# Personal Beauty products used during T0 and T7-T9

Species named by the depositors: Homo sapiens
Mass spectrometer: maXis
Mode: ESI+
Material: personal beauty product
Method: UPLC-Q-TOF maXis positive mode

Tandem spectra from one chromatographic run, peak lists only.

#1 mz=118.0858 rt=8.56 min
mass/charge	RA %
100.0675	12.4
118.0849	100.0

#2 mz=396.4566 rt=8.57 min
mass/charge	RA %
115.9681	5.5
162.1263	13.9
168.0469	14.1
170.1512	11.3
172.2034	8.4
177.0264	9.1
200.8592	5.1
243.8362	4.9
254.2831	6.9
296.3248	5.5
298.3438	11.5
312.9153	8.6
335.1417	6.4
337.2340	8.2
371.8445	6.9
373.2642	9.9
394.4346	7.7
396.4576	100.0

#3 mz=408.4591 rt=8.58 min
mass/charge	RA %
80.9486	30.6
109.9678	32.4
162.9069	20.2
184.8882	22.5
225.0590	17.3
229.0731	31.8
242.8563	20.2
252.8743	23.1
268.2957	31.2
285.3307	28.9
296.3351	30.1
298.3610	11.6
299.3542	19.1
351.0817	18.5
363.3033	30.1
390.3353	24.9
406.4432	31.2
408.4549	100.0

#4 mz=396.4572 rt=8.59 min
mass/charge	RA %
146.9205	8.2
158.9625	7.8
168.0365	8.0
175.0085	7.8
182.8716	10.7
184.8907	16.2
226.9536	7.3
243.9571	9.5
298.3452	10.7
299.3436	7.5
321.3334	7.8
329.2427	7.3
337.2957	7.3
344.2389	6.7
364.1485	8.9
367.2087	8.2
394.4396	12.2
396.4552	100.0

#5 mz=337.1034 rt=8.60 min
mass/charge	RA %
82.9425	48.3
91.0527	41.7
168.0403	38.3
184.8853	43.3
251.2518	5.0
280.9851	28.3
291.9502	38.3
298.3127	45.0
320.2854	35.8
327.0424	57.5
335.2179	35.8
335.2470	33.3
337.1035	100.0

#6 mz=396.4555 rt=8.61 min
mass/charge	RA %
77.9364	8.9
101.0942	11.5
140.0698	8.9
162.9068	11.1
173.2065	7.9
184.8889	11.9
285.3172	8.5
296.3281	10.1
297.3008	9.7
298.3677	10.9
349.2290	10.1
351.8255	8.1
352.0096	9.5
367.2013	13.0
372.2124	8.3
381.4237	8.7
394.4410	16.8
396.4569	100.0

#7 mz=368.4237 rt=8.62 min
mass/charge	RA %
80.9504	40.1
158.9701	41.6
184.8854	54.9
248.2986	54.2
249.9993	33.1
252.8742	29.6
253.8805	41.6
303.8422	45.1
321.0236	50.0
324.8031	39.4
344.0804	45.1
348.8390	33.1
352.2820	28.2
352.3603	50.0
364.2056	39.4
366.4102	33.1
366.8699	37.3
368.4284	100.0

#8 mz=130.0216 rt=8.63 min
mass/charge	RA %
111.0215	100.0
112.9649	56.7

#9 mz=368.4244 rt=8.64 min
mass/charge	RA %
90.9731	21.5
163.0490	17.0
180.8743	21.5
184.8873	43.0
232.8950	17.4
252.8754	27.5
253.8742	18.5
282.8478	17.0
298.3540	15.5
298.8659	15.5
300.3559	22.3
324.8031	19.6
328.8931	20.4
334.3633	17.0
352.3593	29.1
366.2648	13.6
366.4112	20.4
368.4254	100.0

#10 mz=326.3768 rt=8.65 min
mass/charge	RA %
89.0586	64.4
137.1349	54.8
169.0664	51.0
192.8765	47.1
223.8675	46.2
234.8986	47.1
240.8806	63.5
245.8893	56.7
256.9018	58.7
261.8993	40.4
263.2753	47.1
279.9090	100.0
284.2906	60.6
285.0789	58.7
285.2934	52.9
285.8648	51.0
307.1780	49.1
310.3078	56.7

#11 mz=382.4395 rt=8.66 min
mass/charge	RA %
107.9652	15.7
116.9700	12.2
120.9836	13.6
156.0435	9.6
158.1540	14.9
184.8859	13.3
214.2583	11.7
245.1447	15.2
256.8475	9.6
263.3107	10.9
303.2706	14.6
326.8520	11.4
338.8127	10.9
339.3727	12.5
340.7842	9.3
364.8773	9.6
367.1516	13.6
382.4408	100.0

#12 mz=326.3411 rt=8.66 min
mass/charge	RA %
85.1092	15.3
130.1217	17.5
158.9751	11.4
203.0485	12.5
203.8680	18.1
217.8856	36.1
220.2681	12.8
220.8733	11.7
235.8928	11.7
261.8920	24.2
263.8895	13.6
279.9065	21.9
281.8967	16.1
284.3003	20.0
285.2783	12.2
287.3119	9.4
309.2230	11.1
326.3444	100.0
